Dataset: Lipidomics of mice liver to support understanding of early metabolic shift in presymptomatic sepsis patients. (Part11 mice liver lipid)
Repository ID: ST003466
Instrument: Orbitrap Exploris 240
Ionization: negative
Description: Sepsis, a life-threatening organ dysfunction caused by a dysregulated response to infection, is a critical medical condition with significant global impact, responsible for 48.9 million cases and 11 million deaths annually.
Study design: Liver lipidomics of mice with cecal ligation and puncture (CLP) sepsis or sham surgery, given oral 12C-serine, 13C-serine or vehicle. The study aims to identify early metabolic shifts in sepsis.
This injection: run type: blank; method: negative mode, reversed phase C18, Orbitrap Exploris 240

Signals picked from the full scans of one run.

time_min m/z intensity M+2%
19.89 925.766 5.1e4 -
19.89 282.941 4.0e4 -
19.89 476.874 4.0e4 -
19.89 318.952 3.5e4 -
19.89 783.834 3.3e4 -
19.89 465.900 3.2e4 -
19.89 701.808 3.1e4 -
19.89 417.899 3.0e4 -
19.89 300.920 2.8e4 -
19.90 250.965 3.3e4 -
19.90 699.812 3.3e4 -
19.90 709.837 3.1e4 -
19.91 651.875 4.1e4 -
19.91 832.757 4.0e4 -
19.91 505.881 2.7e4 -
19.91 552.857 2.4e4 -
19.92 800.802 5.1e4 -
19.92 825.823 5.1e4 -
19.92 692.848 4.8e4 -
19.92 418.916 4.5e4 -
19.92 475.857 4.0e4 -
19.93 239.067 2.6e4 -
19.95 339.911 3.9e4 -
19.95 495.849 3.8e4 -
19.95 588.866 3.4e4 -
19.95 408.886 3.2e4 -
19.95 345.171 3.2e4 -
19.96 944.809 4.7e4 -
19.96 871.818 3.7e4 -
19.97 1002.768 4.4e4 -
19.97 489.214 4.1e4 -
19.97 614.920 3.8e4 -
19.97 735.843 3.7e4 -
19.98 791.789 5.0e4 -
19.98 1003.781 4.6e4 -
19.98 569.845 2.6e4 -
19.98 369.127 2.4e4 -
19.99 516.826 5.4e4 -
19.99 756.821 4.2e4 -
19.99 242.898 3.4e4 -
20.00 924.751 4.8e4 -
20.00 370.886 4.3e4 -
20.00 996.821 3.9e4 -
20.00 597.134 3.9e4 -
20.00 328.904 2.9e4 -
20.01 870.804 4.3e4 -
20.01 679.850 3.8e4 -
20.01 486.903 3.4e4 -
20.01 232.932 2.6e4 -
20.02 580.913 4.5e4 -
20.02 637.833 4.0e4 -
20.02 422.229 3.5e4 -
20.02 221.903 3.4e4 -
20.02 227.894 3.2e4 -
20.02 322.904 3.0e4 -
20.02 356.846 2.6e4 -
20.03 976.763 4.1e4 -
20.03 764.768 4.0e4 -
20.03 656.850 4.0e4 -
20.03 429.859 3.8e4 -
20.03 468.915 3.3e4 -
20.03 622.876 3.2e4 -
20.03 227.967 2.8e4 -
20.03 303.939 2.4e4 -
20.04 504.135 5.5e4 -
20.04 893.810 3.2e4 -
20.06 454.927 4.2e4 -
20.06 760.835 4.0e4 -
20.06 590.903 3.5e4 -
20.06 869.807 2.8e4 -
20.07 274.982 5.2e4 -
20.07 495.849 3.9e4 -
20.07 699.810 3.2e4 -
20.08 494.244 4.4e4 -
20.08 830.761 4.0e4 -
20.08 642.837 3.8e4 -
20.08 792.787 3.7e4 -
20.08 209.080 3.5e4 -
20.08 680.836 3.3e4 -
20.08 400.926 3.0e4 -
20.09 200.940 3.5e4 -
20.09 633.822 3.0e4 -
20.10 724.800 5.3e4 -
20.10 656.813 4.9e4 -
20.10 364.938 3.7e4 -
20.11 1002.768 3.9e4 -
20.11 574.848 3.8e4 -
20.12 284.924 4.5e4 -
20.12 688.832 3.6e4 -
20.12 433.128 3.0e4 -
20.13 765.803 4.6e4 -
20.13 715.847 3.6e4 -
20.13 410.161 3.5e4 -
20.13 515.131 3.4e4 -
20.13 711.775 3.2e4 -
20.13 506.861 3.0e4 -
20.13 394.853 2.9e4 -
20.14 697.815 4.7e4 -
20.14 205.840 3.7e4 -
20.14 489.214 3.5e4 -
20.15 859.778 4.7e4 -
20.15 569.846 4.6e4 -
20.15 519.838 4.3e4 -
20.15 945.824 4.1e4 -
20.15 443.897 3.9e4 -
20.15 920.803 3.5e4 -
20.15 651.876 3.3e4 -
20.15 384.951 3.2e4 -
20.15 843.821 3.1e4 -
20.17 383.865 5.3e4 -
20.19 935.795 5.3e4 -
20.19 723.802 5.1e4 -
20.19 801.818 3.8e4 -
20.19 705.820 3.7e4 -
20.19 227.491 3.2e4 -
20.20 531.883 5.2e4 -
20.20 779.825 3.3e4 -
20.21 216.937 4.1e4 -
20.21 563.835 3.5e4 -
20.21 710.824 3.5e4 -
20.21 250.965 3.2e4 -
20.21 475.857 3.2e4 -
20.21 232.932 2.7e4 -
20.22 655.815 5.2e4 -
20.22 207.837 4.6e4 -
20.22 775.831 4.4e4 -
20.22 795.802 3.4e4 -
20.22 832.755 3.1e4 -
20.23 747.805 5.6e4 -
20.23 390.880 5.5e4 -
20.23 792.785 2.7e4 -
20.24 802.816 5.0e4 -
20.25 495.850 4.2e4 -
20.25 205.840 3.6e4 -
20.25 814.780 3.3e4 -
20.26 727.814 3.4e4 -
20.26 583.889 3.4e4 -
20.28 922.817 3.8e4 -
20.28 307.922 3.4e4 -
20.29 597.134 5.0e4 -
20.29 587.826 4.8e4 -
20.29 486.903 4.1e4 -
20.29 610.816 3.7e4 -
20.29 824.810 3.0e4 -
20.29 228.963 2.7e4 -
20.30 925.764 5.1e4 -
20.30 611.861 4.9e4 -
20.30 715.846 3.7e4 -
20.30 400.926 3.4e4 -
20.30 344.135 3.4e4 -
20.30 506.861 3.2e4 -
20.30 547.957 3.0e4 -
20.30 659.825 2.6e4 -
20.31 657.827 3.8e4 -
20.31 773.807 2.7e4 -
20.32 978.759 4.9e4 -
20.32 893.813 3.9e4 -
20.32 318.952 3.6e4 -
20.33 583.118 4.6e4 -
20.33 383.865 4.3e4 -
20.33 590.902 3.9e4 -
20.33 783.836 3.6e4 -
20.33 209.080 2.8e4 -
20.34 447.143 5.7e4 -
20.34 655.815 5.3e4 -
20.34 460.865 5.0e4 -
20.34 385.880 3.4e4 -
20.34 569.846 3.0e4 -
20.34 828.822 2.9e4 -
20.35 775.831 4.5e4 -
20.35 656.849 3.6e4 -
20.35 422.836 3.3e4 -
20.35 429.860 3.1e4 -
20.35 427.861 2.8e4 -
20.36 815.792 5.0e4 -
20.36 859.781 4.6e4 -
20.36 340.203 4.3e4 -
20.36 369.903 3.6e4 -
20.36 928.767 3.5e4 -
20.36 538.904 3.4e4 -
20.36 329.925 3.1e4 -
20.36 846.800 3.0e4 -
20.37 791.792 4.4e4 -
20.37 1003.780 4.1e4 -
20.37 719.863 3.7e4 -
20.37 296.951 3.4e4 -
20.38 922.816 4.9e4 -
20.38 359.874 3.7e4 -
20.38 779.825 3.1e4 -
20.38 339.912 3.1e4 -
20.40 535.289 5.6e4 -
20.40 586.811 5.5e4 -
20.40 711.837 5.3e4 -
20.40 868.791 5.2e4 -
20.40 381.868 4.8e4 -
20.40 944.808 4.6e4 -
20.40 756.822 4.6e4 -
20.40 384.951 3.8e4 -
20.40 239.067 3.3e4 -
20.40 610.817 3.2e4 -
20.40 580.913 3.2e4 -
20.40 710.762 2.5e4 -
20.41 295.954 4.3e4 -
20.41 203.941 4.2e4 -
20.41 929.780 4.0e4 -
20.41 588.866 3.7e4 -
20.41 688.832 3.5e4 -
20.43 830.761 4.4e4 -
20.43 364.938 4.3e4 -
20.43 282.941 4.0e4 -
20.43 750.806 3.6e4 -
20.43 386.861 2.6e4 -
20.44 815.792 4.8e4 -
20.44 801.818 4.3e4 -
20.45 305.216 5.1e4 -
20.45 492.821 4.9e4 -
20.45 250.965 4.1e4 -
20.45 1044.752 3.7e4 -
20.45 558.871 3.1e4 -
20.45 784.873 2.6e4 -
20.46 723.804 4.7e4 -
20.46 227.494 4.1e4 -
20.46 307.922 3.8e4 -
20.46 841.795 3.8e4 -
20.46 401.910 2.9e4 -
20.47 724.801 5.3e4 -
20.47 792.786 4.4e4 -
20.47 417.899 4.2e4 -
20.47 858.761 3.3e4 -
20.48 945.824 4.7e4 -
20.48 583.890 4.7e4 -
20.48 504.884 4.2e4 -
20.48 232.932 4.1e4 -
20.48 386.940 3.2e4 -
20.49 980.774 4.2e4 -
20.49 800.805 3.9e4 -
20.49 449.312 3.8e4 -
20.49 837.782 3.3e4 -
20.49 228.963 3.3e4 -
20.49 424.833 2.9e4 -
20.50 978.763 5.0e4 -
20.50 574.848 4.2e4 -
20.50 622.877 3.9e4 -
20.50 725.814 3.9e4 -
20.50 349.912 2.6e4 -
20.52 790.774 5.4e4 -
20.52 857.778 5.2e4 -
20.52 803.831 4.6e4 -
20.52 354.909 4.4e4 -
20.52 429.859 4.3e4 -
20.52 217.866 3.6e4 -
20.53 529.146 5.4e4 -
20.53 454.927 4.6e4 -
20.53 620.845 4.5e4 -
20.53 378.275 4.5e4 -
20.53 614.920 4.4e4 -
20.53 883.781 4.0e4 -
20.53 494.245 3.4e4 -
20.53 992.742 3.0e4 -
20.54 344.135 4.7e4 -
20.54 637.832 4.3e4 -
20.54 537.860 2.7e4 -
20.55 1002.770 4.5e4 -
20.55 893.811 4.2e4 -
20.55 261.938 2.8e4 -
20.56 384.862 4.7e4 -
20.56 295.955 3.7e4 -
20.56 920.805 3.5e4 -
20.56 710.824 2.9e4 -
20.56 356.845 2.6e4 -
20.57 587.827 5.4e4 -
20.57 315.041 5.3e4 -
20.57 802.815 4.9e4 -
20.57 422.836 3.6e4 -
20.57 909.785 3.6e4 -
20.57 339.911 3.5e4 -
20.57 1070.758 3.4e4 -
20.57 448.839 2.8e4 -
20.57 296.951 2.7e4 -
20.57 643.789 2.6e4 -
20.58 747.806 5.7e4 -
20.58 870.804 4.8e4 -
20.58 922.817 4.0e4 -
20.58 518.823 4.0e4 -
20.58 569.844 3.5e4 -
20.58 237.049 2.8e4 -
20.59 642.835 4.3e4 -
20.59 656.850 3.8e4 -
20.59 327.921 3.5e4 -
20.60 520.872 5.5e4 -
20.60 793.802 4.9e4 -
20.60 418.915 4.4e4 -
20.60 554.890 3.8e4 -
20.60 392.856 2.9e4 -
20.61 461.881 5.7e4 -
20.61 622.877 3.2e4 -
20.61 431.929 3.1e4 -
20.63 620.845 3.0e4 -
20.63 340.899 3.0e4 -
20.64 227.492 4.0e4 -
20.64 832.758 3.9e4 -
20.65 667.856 5.2e4 -
20.65 756.821 5.0e4 -
20.65 489.214 4.1e4 -
20.65 396.147 2.9e4 -
20.65 970.748 2.7e4 -
20.66 699.811 5.2e4 -
20.66 803.830 3.6e4 -
20.66 468.915 3.5e4 -
20.67 383.865 4.8e4 -
20.67 868.786 3.3e4 -
20.67 359.874 3.2e4 -
20.67 207.976 2.7e4 -
20.68 443.897 4.4e4 -
20.68 355.158 4.1e4 -
20.68 861.790 3.7e4 -
20.68 690.864 3.7e4 -
20.68 793.864 3.5e4 -
20.69 516.827 5.5e4 -
20.69 1012.797 4.0e4 -
20.69 499.916 3.7e4 -
20.69 200.940 3.3e4 -
20.69 833.794 3.2e4 -
20.70 504.135 4.8e4 -
20.70 787.849 4.0e4 -
20.70 656.812 3.4e4 -
20.70 329.925 3.2e4 -
20.70 478.922 3.2e4 -
20.71 1002.770 5.0e4 -
20.71 841.797 4.0e4 -
20.71 783.835 4.0e4 -
20.71 966.730 3.5e4 -
20.71 354.849 3.4e4 -
20.71 274.982 2.5e4 -
20.72 735.844 4.6e4 -
20.72 818.794 3.6e4 -
20.72 620.846 3.3e4 -
20.72 593.122 3.1e4 -
20.74 830.761 4.8e4 -
20.74 665.121 3.8e4 -
20.75 793.802 4.1e4 -
20.75 644.851 2.8e4 -
20.76 775.832 5.1e4 -
20.76 365.140 4.3e4 -
20.77 452.849 4.1e4 -
20.77 773.808 3.9e4 -
20.77 547.957 3.7e4 -
20.77 724.799 3.5e4 -
20.77 996.752 3.3e4 -
20.78 765.803 4.9e4 -
20.78 838.852 3.8e4 -
20.78 295.955 3.5e4 -
20.79 815.793 5.1e4 -
20.79 599.870 5.1e4 -
20.79 925.766 4.8e4 -
20.79 583.118 4.7e4 -
20.79 910.778 4.1e4 -
20.79 512.166 3.9e4 -
20.79 203.941 3.4e4 -
20.80 288.936 3.6e4 -
20.81 515.131 5.6e4 -
20.81 655.816 5.5e4 -
20.81 791.791 5.0e4 -
20.81 769.796 4.2e4 -
20.81 607.328 4.2e4 -
20.81 486.903 4.0e4 -
20.81 1070.756 4.0e4 -
20.81 349.912 3.1e4 -
20.81 465.900 3.0e4 -
20.82 227.495 4.3e4 -
20.82 381.868 4.1e4 -
20.82 870.805 4.0e4 -
20.82 614.920 3.7e4 -
20.83 274.982 4.3e4 -
20.83 945.823 4.2e4 -
20.83 313.968 3.6e4 -
20.83 247.890 2.8e4 -
20.84 454.927 5.4e4 -
20.84 485.886 5.3e4 -
20.84 546.932 4.0e4 -
20.84 417.899 3.8e4 -
20.84 359.875 3.8e4 -
20.84 410.162 3.7e4 -
20.84 801.817 3.7e4 -
20.84 680.837 3.4e4 -
20.84 1006.780 3.3e4 -
20.84 475.175 3.1e4 -
20.84 431.929 3.0e4 -
20.86 597.134 3.8e4 -
20.86 309.174 3.5e4 -
20.86 725.812 3.3e4 -
20.87 478.944 4.5e4 -
20.87 735.844 3.6e4 -
20.87 239.935 3.5e4 -
20.87 841.799 2.9e4 -
20.88 259.934 5.0e4 -
20.88 1054.780 4.1e4 -
20.88 504.884 4.1e4 -
20.88 535.288 3.9e4 -
20.88 495.849 3.7e4 -
